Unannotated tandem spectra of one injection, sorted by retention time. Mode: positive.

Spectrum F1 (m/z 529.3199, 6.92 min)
529.3192(100)
526.3102(3)
526.8115(2)
121.0670(2)
133.0883(1)
89.0615(1)
527.3145(1)
247.2089(1)
466.2511(1)
331.1760(1)
287.1483(1)
375.2052(1)
407.2037(1)

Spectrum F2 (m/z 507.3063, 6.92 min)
507.3055(100)
504.7986(3)
504.2978(3)
121.0666(2)
505.3008(2)
133.0873(2)
89.0605(1)
271.1548(1)
155.0695(1)
247.2096(1)
287.1512(1)
464.2538(1)
177.1151(1)
375.1975(1)
444.2380(1)
331.1800(1)
165.0921(1)
243.1241(1)

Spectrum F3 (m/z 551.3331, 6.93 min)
551.3320(100)
548.3281(2)
548.8234(2)
133.0873(2)
89.0620(1)
549.3277(1)
121.0662(1)
165.0922(1)
147.0824(1)
247.2087(1)

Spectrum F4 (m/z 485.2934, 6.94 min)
485.2928(100)
482.7910(5)
482.2863(3)
121.0658(2)
419.2263(2)
155.0710(2)
89.0623(2)
287.1500(2)
199.0952(1)
247.2103(1)
417.2185(1)
331.1739(1)
463.2539(1)
442.2402(1)
375.2022(1)
214.1224(1)
149.0983(1)
429.3276(1)
483.3029(1)
133.0846(1)
271.1505(1)
422.2204(1)
165.0940(1)
391.2003(1)
243.1240(1)
303.1467(1)
440.2313(1)
479.2574(1)

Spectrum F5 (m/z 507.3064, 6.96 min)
507.3061(100)
433.1967(13)
379.1651(7)
451.2077(7)
397.1710(6)
415.1872(5)
435.1997(4)
505.3054(4)
121.0673(3)
434.2046(3)
504.8051(2)
504.3096(2)
133.0882(2)
381.1612(2)
453.2103(2)
398.1829(2)
417.1769(2)
399.1792(2)
419.2351(2)
455.1983(2)
375.1938(2)
401.1657(2)
495.2701(2)
456.2056(2)
165.0942(2)
331.1715(2)
437.1903(2)
277.1041(1)

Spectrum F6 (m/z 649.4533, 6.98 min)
649.4536(100)
646.3923(3)
337.1063(3)
646.8922(2)
647.3967(2)
351.2145(1)
338.1110(1)
617.8723(1)
365.1413(1)
351.1678(1)

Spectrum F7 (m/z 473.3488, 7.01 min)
473.3484(100)
427.3242(1)

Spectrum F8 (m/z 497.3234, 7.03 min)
497.3226(100)
133.0887(3)
89.0621(3)
494.3164(3)
495.3119(2)
494.8173(2)
433.1993(2)
415.1858(2)
477.3056(1)
397.1761(1)
177.1160(1)
379.1607(1)
102.0688(1)

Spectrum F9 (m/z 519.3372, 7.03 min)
517.3759(100)
519.3367(96)
516.3288(3)

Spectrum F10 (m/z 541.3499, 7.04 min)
541.3491(100)
538.3407(2)
539.3538(1)
89.0616(1)
133.0879(1)
538.8427(1)
415.1873(1)
177.1133(1)
124.0839(1)

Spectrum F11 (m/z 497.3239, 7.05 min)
497.3231(100)
494.3133(2)
494.8191(2)
133.0888(2)
415.1860(2)
89.0623(2)
495.3193(2)
433.1958(1)
397.1763(1)
379.1663(1)
451.2089(1)

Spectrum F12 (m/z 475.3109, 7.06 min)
475.3098(100)
473.3491(96)
472.3003(5)
472.8019(4)
133.0887(3)

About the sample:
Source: Homo sapiens
Mass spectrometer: maXis
This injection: method: C18 RP-UHPLC, positive, Bruker maXis Impact; material: rectal swab; treatment: before probiotic supplement; clinical group: pregnant
Study: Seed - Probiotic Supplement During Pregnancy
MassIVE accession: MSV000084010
